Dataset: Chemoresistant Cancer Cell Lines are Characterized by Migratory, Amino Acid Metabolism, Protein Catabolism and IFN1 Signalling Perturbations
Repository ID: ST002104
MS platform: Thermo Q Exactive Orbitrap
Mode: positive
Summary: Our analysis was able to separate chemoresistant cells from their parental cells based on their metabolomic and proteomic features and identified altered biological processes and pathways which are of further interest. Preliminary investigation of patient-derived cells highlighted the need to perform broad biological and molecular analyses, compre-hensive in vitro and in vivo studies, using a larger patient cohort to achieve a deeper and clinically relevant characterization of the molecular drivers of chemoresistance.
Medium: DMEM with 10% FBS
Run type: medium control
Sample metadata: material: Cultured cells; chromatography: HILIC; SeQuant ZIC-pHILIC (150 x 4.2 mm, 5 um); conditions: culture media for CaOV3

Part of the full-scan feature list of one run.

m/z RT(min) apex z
415.3419 3.35 3.2e6 -
267.2684 3.35 2.3e6 -
1143.7861 3.35 2.2e6 -
297.2423 3.35 1.4e6 -
470.3970 3.35 1.3e6 -
91.0656 3.35 9.1e5 -
316.2846 3.37 2.8e6 -
394.3135 3.37 2.7e6 -
271.2269 3.37 2.0e6 -
679.5690 3.37 1.6e6 -
361.3217 3.37 1.6e6 -
350.2898 3.37 1.4e6 -
339.2892 3.37 1.4e6 -
502.4469 3.37 1.2e6 -
416.2284 3.37 1.1e6 -
466.1751 3.38 3.0e6 -
758.5680 3.38 1.9e6 -
734.6484 3.38 1.8e6 -
383.2789 3.38 1.2e6 -
422.3222 3.38 1.2e6 -
150.0268 3.38 7.7e5 -
292.2847 3.40 3.0e6 -
319.2842 3.40 2.4e6 -
320.3160 3.40 1.8e6 -
640.5868 3.40 1.1e6 -
118.0651 3.40 1.0e6 -
321.2430 3.40 7.9e5 -
310.3104 3.41 2.7e6 -
675.5424 3.41 2.0e6 -
426.3693 3.41 1.3e6 -
337.3305 3.41 1.3e6 -
358.3031 3.41 1.2e6 -
289.2730 3.41 9.3e5 -
98.3206 3.43 2.1e6 -
370.2592 3.43 2.0e6 -
280.1625 3.43 1.9e6 -
303.2894 3.43 1.8e6 -
319.2269 3.43 1.6e6 -
790.6235 3.43 1.2e6 -
295.2267 3.43 1.2e6 -
813.6159 3.43 1.1e6 -
383.2175 3.43 9.8e5 -
85.5041 3.43 9.1e5 -
579.5350 3.44 2.8e6 -
359.1638 3.44 2.1e6 -
811.6685 3.44 1.4e6 -
85.1012 3.44 6.9e5 -
363.3106 3.46 3.0e6 -
811.6013 3.46 2.0e6 -
306.3003 3.46 1.8e6 -
809.5867 3.46 1.4e6 -
437.2661 3.46 1.1e6 -
361.2366 3.46 1.0e6 -
312.2534 3.48 2.2e6 -
751.5127 3.48 1.8e6 -
659.5456 3.48 1.7e6 -
267.1228 3.48 1.5e6 -
451.8158 3.48 1.2e6 -
843.3401 3.48 1.0e6 -
369.2630 3.48 1.0e6 -
343.2265 3.48 9.6e5 -
372.3109 3.48 8.0e5 -
836.6132 3.49 2.0e6 1
787.6669 3.49 1.6e6 -
317.2118 3.49 1.6e6 -
502.3160 3.49 1.5e6 -
85.3929 3.49 1.5e6 -
401.3385 3.49 1.2e6 -
382.3433 3.49 9.8e5 -
279.2322 3.49 9.4e5 -
676.5450 3.49 9.0e5 -
405.3208 3.51 3.0e6 -
362.2901 3.51 2.8e6 -
432.2381 3.51 1.7e6 -
330.2639 3.51 1.7e6 -
347.2787 3.51 1.5e6 -
239.2371 3.51 1.3e6 -
345.1848 3.51 1.3e6 -
265.2540 3.51 1.1e6 -
657.5460 3.51 1.0e6 -
311.1849 3.51 7.4e5 -
668.6177 3.52 2.2e6 -
393.2331 3.52 2.0e6 -
702.5610 3.52 2.0e6 -
712.5809 3.52 1.9e6 -
121.0651 3.52 1.8e6 -
735.5702 3.52 1.5e6 -
428.2777 3.52 1.2e6 -
389.1870 3.52 1.1e6 -
476.2783 3.52 1.1e6 -
750.3356 3.52 1.1e6 -
265.1797 3.52 9.9e5 -
418.1864 3.52 9.6e5 -
303.2529 3.52 7.9e5 -
253.2164 3.52 5.5e5 -
354.2676 3.54 2.9e6 -
291.2168 3.54 1.8e6 -
337.2373 3.54 1.2e6 -
421.3170 3.55 2.8e6 -
308.2431 3.55 2.6e6 -
284.2221 3.55 2.5e6 -
308.2795 3.55 1.8e6 -
550.3868 3.55 1.7e6 -
785.6509 3.55 1.5e6 -
364.3067 3.55 1.2e6 -
732.6072 3.55 1.2e6 -
570.3552 3.57 2.0e6 -
729.5889 3.57 2.0e6 -
369.0788 3.57 1.2e6 -
146.9864 3.57 1.2e6 -
247.2267 3.58 2.6e6 -
454.2938 3.58 2.2e6 -
289.2556 3.58 2.2e6 -
327.2526 3.58 1.4e6 -
94.9673 3.58 1.4e6 -
331.2497 3.58 1.3e6 -
448.3140 3.58 1.2e6 -
507.3680 3.58 1.2e6 -
742.4700 3.58 1.1e6 -
288.1805 3.58 9.1e5 -
243.1828 3.60 2.4e6 -
643.6060 3.60 2.1e6 -
275.2580 3.60 1.8e6 -
538.3863 3.60 1.6e6 -
276.2171 3.60 1.1e6 -
191.0857 3.60 1.1e6 -
209.1901 3.60 1.0e6 -
105.0670 3.60 1.0e6 -
264.2533 3.61 3.2e6 -
731.6051 3.61 2.5e6 -
403.1751 3.61 2.3e6 -
91.7822 3.61 2.0e6 -
429.0545 3.61 1.8e6 -
421.2054 3.61 1.8e6 -
269.2112 3.61 1.8e6 -
546.3575 3.61 1.7e6 -
105.0702 3.61 1.4e6 -
404.1846 3.61 8.8e5 -
447.3102 3.63 2.7e6 -
158.0812 3.63 1.5e6 -
397.2586 3.63 1.4e6 -
506.3603 3.63 1.4e6 -
572.3704 3.63 1.1e6 -
1075.5027 3.63 1.1e6 -
548.3717 3.63 9.8e5 -
282.2789 3.63 7.9e5 -
329.2688 3.64 1.3e6 -
517.3305 3.66 2.2e6 -
283.1176 3.66 2.2e6 -
350.3166 3.66 8.9e5 -
95.0859 3.66 8.1e5 -
815.6952 3.66 7.4e5 -
401.1594 3.67 2.4e6 -
544.3406 3.67 1.5e6 -
427.3042 3.67 1.5e6 -
219.1743 3.67 1.3e6 -
552.3994 3.67 1.1e6 -
842.3394 3.67 9.0e5 -
570.4208 3.67 8.5e5 -
420.1740 3.69 1.7e6 -
98.9843 3.69 1.4e6 -
683.5417 3.69 1.3e6 -
510.3907 3.69 1.2e6 -
589.6454 3.70 1.2e6 -
243.6843 3.70 1.1e6 -
155.0468 3.70 1.1e6 -
249.1850 3.70 1.0e6 -
711.5741 3.72 2.9e6 -
316.2119 3.72 2.3e6 -
453.8444 3.72 1.3e6 -
239.1277 3.73 2.4e6 -
416.2488 3.73 1.5e6 -
630.5104 3.73 1.3e6 -
315.1745 3.73 1.3e6 -
258.2063 3.73 1.2e6 -
522.3963 3.73 1.0e6 -
119.0495 3.75 1.6e6 -
225.1486 3.75 1.1e6 -
460.2742 3.75 8.9e5 -
193.1588 3.75 8.7e5 -
89.0597 3.75 8.3e5 -
145.0281 3.75 6.7e5 -
123.9643 3.75 6.6e5 -
518.3338 3.75 6.3e5 -
268.2119 3.76 2.2e6 -
511.3591 3.78 1.6e6 -
508.3405 3.78 1.5e6 -
163.0754 3.78 1.4e6 -
234.1333 3.78 1.2e6 -
401.3393 3.78 8.3e5 -
151.0965 3.79 3.3e6 -
1019.7004 3.79 1.2e6 -
145.1222 3.79 1.2e6 -
682.5731 3.79 1.0e6 -
158.1539 3.79 9.7e5 -
759.6355 3.79 9.2e5 -
337.3304 3.79 8.1e5 -
813.6832 3.81 3.0e6 -
372.2227 3.81 2.1e6 -
133.0860 3.81 1.3e6 -
338.3632 3.81 8.9e5 -
243.6840 3.81 6.6e5 -
373.0615 3.82 2.7e6 -
508.3764 3.82 2.6e6 1
359.0838 3.82 1.4e6 -
355.1317 3.82 1.4e6 -
287.1969 3.82 1.1e6 -
522.3962 3.82 1.1e6 -
480.3453 3.84 3.3e6 1
214.1801 3.84 2.4e6 -
286.2125 3.84 2.1e6 -
715.3955 3.84 2.0e6 1
669.2042 3.84 1.9e6 -
217.1070 3.84 1.6e6 -
505.2122 3.84 1.2e6 -
324.8259 3.84 1.0e6 -
242.1750 3.84 8.4e5 -
85.8645 3.84 7.5e5 -
786.6579 3.84 7.4e5 -
109.1013 3.84 7.0e5 -
494.3253 3.85 3.3e6 -
91.0514 3.85 2.9e6 -
652.4110 3.85 2.9e6 -
189.0691 3.85 2.6e6 -
328.1964 3.85 2.1e6 -
337.3136 3.85 9.1e5 -
229.1433 3.85 8.0e5 -
387.2489 3.85 7.7e5 -
482.3240 3.87 2.4e6 -
814.6875 3.87 1.6e6 -
696.4366 3.87 1.4e6 -
687.3632 3.87 1.3e6 -
239.1387 3.87 8.0e5 -
678.5783 3.87 7.4e5 -
200.1646 3.88 1.2e6 -
749.3798 3.90 2.2e6 -
568.3632 3.90 1.9e6 -
261.0901 3.90 9.7e5 -
552.3363 3.90 9.7e5 -
142.0320 3.90 8.3e5 -
727.3969 3.91 3.1e6 1
284.1703 3.91 2.9e6 -
572.3694 3.91 9.1e5 -
306.1911 3.93 2.0e6 -
371.3268 3.93 1.5e6 -
144.9655 3.93 8.2e5 -
483.3288 3.93 6.8e5 -
230.0941 3.94 1.5e6 -
163.1328 3.94 1.4e6 -
914.6459 3.94 1.4e6 -
288.2894 3.94 9.0e5 -
378.2656 3.94 8.3e5 -
375.2890 3.96 3.3e6 -
888.6308 3.96 2.8e6 1
565.3620 3.96 1.7e6 -
216.1959 3.96 1.7e6 -
917.6635 3.96 1.1e6 -
749.5919 3.96 1.0e6 -
446.2590 3.96 8.1e5 -
311.1220 3.96 7.3e5 -
466.3292 3.96 6.2e5 -
495.3286 3.97 8.8e5 -
322.8275 3.97 8.7e5 -
87.2875 3.97 8.2e5 -
85.4035 3.97 6.9e5 -
145.0275 3.97 6.8e5 -
102.5806 3.97 6.7e5 -
339.2678 3.99 1.2e6 -
290.2691 3.99 1.1e6 -
334.2379 3.99 8.6e5 -
235.9256 3.99 7.4e5 -
144.9596 3.99 5.4e5 -
748.5881 4.00 2.2e6 -
808.5811 4.00 1.4e6 -
563.4057 4.00 8.9e5 -
324.2023 4.00 6.7e5 -
262.1647 4.00 6.6e5 -
916.6619 4.02 1.8e6 -
774.5954 4.02 1.7e6 -
251.1025 4.02 1.3e6 -
239.1754 4.02 1.3e6 -
450.3219 4.02 1.3e6 -
266.1726 4.02 1.1e6 -
376.2928 4.02 1.0e6 -
467.3484 4.02 9.8e5 -
351.1011 4.02 8.8e5 -
1006.8636 4.02 8.5e5 -
797.5436 4.02 7.9e5 -
1195.8216 4.02 7.5e5 -
612.5562 4.02 6.1e5 -
269.2112 4.02 4.6e5 -
240.1441 4.03 1.6e6 -
146.9849 4.03 1.5e6 -
730.6343 4.03 1.1e6 -
776.6264 4.03 1.0e6 -
353.0478 4.03 9.1e5 -
338.2171 4.03 8.2e5 -
103.9589 4.03 5.7e5 -
118.0651 4.03 5.5e5 -
360.2013 4.05 1.6e6 -
223.1176 4.05 1.5e6 -
402.2330 4.05 1.0e6 -
676.4806 4.05 1.0e6 -
526.2534 4.05 8.9e5 -
745.5583 4.06 1.7e6 -
701.4180 4.06 1.2e6 -
185.1538 4.06 7.4e5 -
803.6206 4.08 2.0e6 -
415.2831 4.08 1.9e6 -
144.9662 4.08 1.2e6 -
585.4877 4.08 1.1e6 -
427.3035 4.08 9.9e5 -
292.2848 4.08 6.4e5 -
214.1436 4.08 6.0e5 -
255.1590 4.08 5.8e5 -
400.2443 4.09 1.8e6 -
508.7063 4.09 1.1e6 -
1152.8736 4.09 7.5e5 -
622.4427 4.09 5.8e5 -
807.5725 4.11 1.5e6 -
746.5600 4.11 9.5e5 -
172.1333 4.11 8.2e5 -
242.1751 4.11 7.9e5 -
237.1695 4.11 7.7e5 -
239.2371 4.11 5.9e5 -
383.3035 4.11 5.8e5 -
773.5883 4.12 2.7e6 -
262.2374 4.12 7.7e5 -
506.3588 4.12 6.2e5 -
482.2270 4.14 1.6e6 -
468.3085 4.14 1.4e6 -
589.6457 4.14 1.1e6 -
775.6008 4.14 8.9e5 -
518.3219 4.14 6.5e5 -
373.0617 4.14 5.8e5 -
578.3387 4.15 1.6e6 -
453.8452 4.15 1.3e6 -
505.7119 4.15 8.9e5 -
350.2326 4.15 7.2e5 -
191.0855 4.15 5.9e5 -
718.5677 4.15 5.9e5 -
404.3736 4.15 5.6e5 -
352.1549 4.15 5.5e5 -
533.3256 4.17 7.5e5 -
732.6071 4.17 7.2e5 -
735.5729 4.17 6.0e5 -
193.1435 4.18 2.1e6 -
247.1541 4.18 7.7e5 -
534.3912 4.18 6.5e5 -
146.9610 4.18 6.1e5 -
104.0707 4.18 5.3e5 -
264.1807 4.18 4.6e5 -
341.2624 4.20 2.8e6 -
689.5206 4.20 8.6e5 -
684.5710 4.20 7.7e5 -
330.2120 4.20 6.7e5 -
371.2272 4.21 9.6e5 -
790.6219 4.21 7.0e5 -
501.7143 4.21 4.8e5 -
344.2985 4.23 1.4e6 -
179.0912 4.23 1.3e6 -
747.5927 4.23 1.1e6 -
196.1180 4.23 1.0e6 -
1194.8164 4.23 8.6e5 1
750.4757 4.23 6.4e5 -
797.5435 4.23 6.3e5 -
659.5457 4.23 6.1e5 -
702.5621 4.23 6.0e5 -
345.1853 4.23 5.3e5 -
191.1793 4.23 4.6e5 -
230.1751 4.24 3.3e6 -
212.1644 4.24 2.6e6 -
534.3127 4.24 2.0e6 -
128.1071 4.24 1.7e6 -
210.1700 4.24 1.1e6 -
144.9653 4.24 9.5e5 -
146.9917 4.24 9.5e5 -
811.6001 4.24 7.5e5 -
834.5988 4.24 6.8e5 -
213.1122 4.24 6.6e5 -
352.1098 4.24 6.1e5 -
109.1013 4.24 5.6e5 -
230.1389 4.24 5.4e5 -
570.3546 4.24 5.0e5 -
369.1278 4.24 4.7e5 -
691.5278 4.26 1.1e6 -
144.9365 4.26 7.3e5 -
336.1805 4.26 6.4e5 -
597.6383 4.26 6.3e5 -
813.6176 4.26 5.9e5 -
424.3062 4.26 5.4e5 -
151.8616 4.26 5.0e5 -
281.1610 4.27 1.0e6 -
680.5777 4.27 9.1e5 -
250.1648 4.27 8.6e5 -
211.1440 4.27 6.9e5 -
461.6836 4.27 6.4e5 -
212.8972 4.27 4.5e5 -
327.2012 4.29 3.2e6 -
595.6403 4.29 1.8e6 -
